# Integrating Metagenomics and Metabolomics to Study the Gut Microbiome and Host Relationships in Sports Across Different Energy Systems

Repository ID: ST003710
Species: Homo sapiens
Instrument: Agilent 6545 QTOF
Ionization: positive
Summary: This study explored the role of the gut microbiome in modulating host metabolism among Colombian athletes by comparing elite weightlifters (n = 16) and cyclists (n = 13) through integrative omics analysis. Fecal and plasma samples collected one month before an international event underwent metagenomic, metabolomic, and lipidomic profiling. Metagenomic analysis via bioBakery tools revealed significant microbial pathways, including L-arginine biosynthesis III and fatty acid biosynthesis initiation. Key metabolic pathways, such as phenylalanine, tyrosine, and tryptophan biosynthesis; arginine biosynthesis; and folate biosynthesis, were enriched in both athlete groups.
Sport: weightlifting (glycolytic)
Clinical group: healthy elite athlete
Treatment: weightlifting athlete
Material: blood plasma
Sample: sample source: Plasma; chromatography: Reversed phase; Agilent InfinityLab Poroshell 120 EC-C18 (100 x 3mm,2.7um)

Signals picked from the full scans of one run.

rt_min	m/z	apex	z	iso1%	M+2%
17.67	721.588	2.6e3	-	-	-
17.67	865.525	2.4e3	1	73	-
17.67	921.458	2.1e3	-	-	-
17.67	562.493	2.0e3	-	-	-
17.67	944.468	1.6e3	-	-	-
17.69	703.510	6.3e3	2	60	-
17.69	815.633	3.0e3	-	-	-
17.69	864.487	2.6e3	-	-	-
17.69	974.481	2.4e3	-	-	-
17.69	717.590	2.4e3	-	-	-
17.69	741.568	2.4e3	-	-	-
17.69	755.607	2.2e3	-	-	-
17.71	341.019	6.9e3	1	38	-
17.71	747.608	5.2e3	-	-	-
17.71	299.062	3.6e3	-	-	-
17.71	429.089	2.7e3	-	-	-
17.71	719.578	2.1e3	-	-	-
17.71	710.541	1.8e3	-	-	-
17.72	221.085	6.1e3	-	-	-
17.72	751.569	4.3e3	-	-	-
17.72	445.120	3.3e3	-	-	-
17.72	972.466	3.3e3	-	-	-
17.72	872.540	3.0e3	1	64	-
17.72	824.611	2.8e3	-	-	-
17.72	876.569	2.8e3	-	-	-
17.72	297.082	2.3e3	-	-	-
17.72	862.630	2.1e3	-	-	-
17.72	837.670	1.9e3	-	-	-
17.72	844.621	1.6e3	-	-	-
17.72	763.675	1.5e3	-	-	-
17.74	681.495	5.4e3	2	81	-
17.74	920.456	3.4e3	-	-	-
17.74	557.096	2.6e3	-	-	-
17.74	850.559	2.6e3	-	-	-
17.74	755.572	2.5e3	-	-	-
17.74	779.581	2.4e3	-	-	-
17.74	326.966	2.4e3	-	-	-
17.74	776.520	2.4e3	-	-	-
17.74	850.666	2.1e3	-	-	-
17.74	890.532	1.7e3	-	-	-
